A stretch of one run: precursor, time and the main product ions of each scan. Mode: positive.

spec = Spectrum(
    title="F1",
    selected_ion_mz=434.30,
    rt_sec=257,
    peaks=[(281.18, 100), (434.29, 16), (337.21, 9), (296.18, 7), (282.19, 6), (283.17, 3), (250.18, 3), (278.17, 2), (182.11, 2), (162.60, 2)]
)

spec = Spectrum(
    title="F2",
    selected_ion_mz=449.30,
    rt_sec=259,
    peaks=[(449.30, 100), (294.16, 10), (295.20, 9), (228.39, 5), (370.88, 4), (195.10, 4), (364.39, 4), (245.65, 4), (301.16, 4), (392.15, 4)]
)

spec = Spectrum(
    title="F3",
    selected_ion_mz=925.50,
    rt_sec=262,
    peaks=[(437.30, 100), (922.01, 47), (513.17, 37), (511.18, 37), (438.30, 24), (514.17, 14), (923.02, 14), (435.28, 11), (512.18, 9), (439.30, 6)]
)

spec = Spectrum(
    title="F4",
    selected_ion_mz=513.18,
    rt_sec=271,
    peaks=[(513.18, 100), (511.18, 85), (281.18, 8), (282.18, 3), (354.05, 1), (434.82, 1), (417.06, 1), (222.16, 1), (281.22, 1), (339.22, 1)]
)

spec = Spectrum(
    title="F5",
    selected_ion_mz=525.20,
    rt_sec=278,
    peaks=[(525.19, 100), (372.06, 9), (370.06, 8), (295.20, 8), (371.07, 4), (271.00, 2), (373.06, 2), (140.07, 2), (525.30, 2), (296.20, 1)]
)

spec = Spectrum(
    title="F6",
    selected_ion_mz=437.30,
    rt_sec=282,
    peaks=[(437.30, 100), (437.19, 18), (435.29, 9), (281.18, 7), (365.92, 3), (411.76, 3), (326.44, 3), (280.80, 3), (283.96, 3), (421.30, 3)]
)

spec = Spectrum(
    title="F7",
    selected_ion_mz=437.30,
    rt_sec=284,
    peaks=[(437.30, 100), (437.19, 17), (435.28, 6), (281.19, 4), (325.59, 4), (412.81, 3), (394.85, 3), (359.75, 3), (353.87, 3), (251.17, 3)]
)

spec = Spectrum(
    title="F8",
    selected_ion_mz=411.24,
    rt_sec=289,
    peaks=[(195.06, 100), (163.04, 24), (194.05, 17), (196.07, 17), (139.04, 14), (209.08, 14), (411.24, 12), (237.15, 11), (281.10, 11), (179.07, 9)]
)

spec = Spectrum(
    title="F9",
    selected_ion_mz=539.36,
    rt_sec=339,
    peaks=[(539.36, 100), (325.16, 13), (193.09, 5), (494.78, 5), (322.21, 4), (179.18, 4), (326.16, 4), (121.10, 4), (302.90, 4), (186.02, 4)]
)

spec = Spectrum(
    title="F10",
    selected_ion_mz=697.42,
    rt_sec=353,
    peaks=[(697.41, 100), (598.34, 8), (464.27, 6), (361.49, 6), (375.28, 5), (424.91, 5), (501.29, 4), (234.11, 4), (291.12, 4), (539.79, 4)]
)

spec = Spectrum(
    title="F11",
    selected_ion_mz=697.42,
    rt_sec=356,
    peaks=[(697.41, 100), (598.34, 10), (274.14, 4), (333.18, 3), (584.33, 2), (599.35, 2), (234.11, 2), (585.33, 1), (334.18, 1), (517.33, 1)]
)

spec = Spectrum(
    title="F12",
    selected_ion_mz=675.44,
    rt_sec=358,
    peaks=[(675.43, 100), (673.41, 95), (574.35, 31), (212.13, 28), (184.13, 21), (265.19, 20), (424.28, 18), (206.15, 17), (297.22, 17), (333.18, 17)]
)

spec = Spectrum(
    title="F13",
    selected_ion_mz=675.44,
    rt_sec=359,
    peaks=[(675.43, 100), (673.41, 93), (442.29, 17), (212.13, 9), (647.43, 9), (297.22, 8), (166.12, 7), (266.17, 6), (574.34, 6), (135.08, 6)]
)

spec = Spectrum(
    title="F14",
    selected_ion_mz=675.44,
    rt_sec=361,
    peaks=[(673.41, 100), (675.43, 77), (442.29, 14), (647.43, 13), (574.35, 9), (228.17, 8), (443.30, 7), (194.11, 6), (424.28, 5), (573.38, 5)]
)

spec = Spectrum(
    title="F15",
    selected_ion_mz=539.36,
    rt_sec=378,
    peaks=[(539.36, 100), (325.16, 19), (199.06, 14), (327.17, 5), (326.16, 5), (165.13, 5), (495.32, 5), (473.76, 5), (523.32, 5), (321.75, 4)]
)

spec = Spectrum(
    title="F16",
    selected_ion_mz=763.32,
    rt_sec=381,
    peaks=[(763.31, 100), (761.31, 94), (662.24, 14), (664.23, 11), (319.16, 8), (761.41, 8), (354.05, 7), (520.79, 7), (90.39, 7), (721.67, 6)]
)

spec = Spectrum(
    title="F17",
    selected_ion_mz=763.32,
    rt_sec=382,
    peaks=[(763.31, 100), (761.31, 83), (664.24, 9), (662.24, 8), (663.25, 5), (650.22, 4), (337.18, 4), (354.05, 3), (648.22, 3), (575.31, 3)]
)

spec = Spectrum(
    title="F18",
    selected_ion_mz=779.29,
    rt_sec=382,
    peaks=[(779.28, 100), (777.29, 39), (546.68, 11), (683.69, 11), (412.18, 11), (506.25, 10), (529.85, 10), (401.22, 9), (777.49, 9), (503.22, 9)]
)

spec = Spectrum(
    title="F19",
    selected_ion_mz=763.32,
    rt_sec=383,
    peaks=[(763.31, 100), (761.31, 83), (664.24, 9), (662.24, 6), (319.16, 4), (665.24, 3), (352.05, 3), (650.22, 3), (663.24, 2), (648.22, 2)]
)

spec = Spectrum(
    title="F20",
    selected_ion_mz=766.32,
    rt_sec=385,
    peaks=[(763.31, 100), (764.31, 51), (762.32, 14), (664.24, 12), (665.24, 5), (766.33, 4), (319.16, 4), (354.05, 3), (663.24, 3), (666.25, 3)]
)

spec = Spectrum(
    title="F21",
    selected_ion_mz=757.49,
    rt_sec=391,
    peaks=[(401.23, 100), (187.03, 37), (402.23, 24), (201.05, 18), (757.48, 9), (403.23, 8), (171.04, 8), (219.06, 6), (404.23, 6), (383.21, 5)]
)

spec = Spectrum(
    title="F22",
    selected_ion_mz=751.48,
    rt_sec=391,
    peaks=[(199.03, 100), (181.02, 94), (337.10, 90), (323.08, 58), (379.21, 51), (195.03, 37), (397.23, 30), (338.10, 29), (217.04, 28), (213.04, 26)]
)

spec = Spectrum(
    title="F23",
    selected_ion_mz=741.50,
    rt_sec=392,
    peaks=[(385.23, 100), (380.25, 39), (381.25, 27), (386.24, 21), (401.23, 19), (379.24, 15), (166.06, 12), (179.07, 10), (187.03, 10), (201.05, 9)]
)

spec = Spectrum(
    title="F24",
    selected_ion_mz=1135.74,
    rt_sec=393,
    peaks=[(779.46, 100), (780.47, 47), (187.03, 43), (201.05, 40), (351.08, 32), (423.21, 24), (209.02, 21), (781.46, 18), (383.22, 16), (337.10, 14)]
)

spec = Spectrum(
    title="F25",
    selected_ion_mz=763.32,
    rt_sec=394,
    peaks=[(763.31, 100), (761.31, 71), (664.23, 17), (409.25, 17), (319.17, 9), (179.07, 8), (662.23, 8), (354.05, 7), (165.05, 7), (650.21, 7)]
)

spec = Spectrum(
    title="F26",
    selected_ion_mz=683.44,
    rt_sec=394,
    peaks=[(683.43, 100), (640.11, 6), (135.01, 6), (147.07, 5), (182.03, 5), (450.33, 5), (188.04, 5), (638.14, 5), (363.24, 5), (371.23, 5)]
)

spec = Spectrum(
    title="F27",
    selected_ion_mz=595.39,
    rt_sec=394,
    peaks=[(595.38, 100), (334.45, 8), (446.16, 8), (243.12, 7), (397.21, 7), (460.59, 7), (509.31, 6), (511.27, 6), (203.11, 6), (209.19, 6)]
)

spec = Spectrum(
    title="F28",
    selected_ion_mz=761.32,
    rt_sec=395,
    peaks=[(761.31, 100), (662.24, 15), (664.23, 10), (401.23, 8), (220.09, 8), (401.20, 8), (648.22, 7), (205.04, 7), (458.20, 6), (593.10, 6)]
)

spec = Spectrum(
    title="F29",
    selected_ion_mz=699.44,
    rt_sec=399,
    peaks=[(699.43, 100), (600.36, 12), (226.96, 9), (424.90, 7), (333.18, 7), (699.56, 7), (401.24, 7), (235.11, 7), (147.02, 6), (159.05, 6)]
)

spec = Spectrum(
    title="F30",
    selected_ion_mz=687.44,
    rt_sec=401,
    peaks=[(687.43, 100), (588.36, 29), (589.36, 14), (683.43, 11), (574.33, 11), (553.18, 10), (408.14, 10), (685.42, 10), (684.55, 10), (278.17, 8)]
)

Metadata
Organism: Cyanobacteria
Instrument: maXis
Preparation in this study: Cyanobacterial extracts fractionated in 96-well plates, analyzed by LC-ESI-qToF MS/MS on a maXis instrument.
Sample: method: LC-ESI-qToF MS/MS, maXis
Study: Cyanobacteria
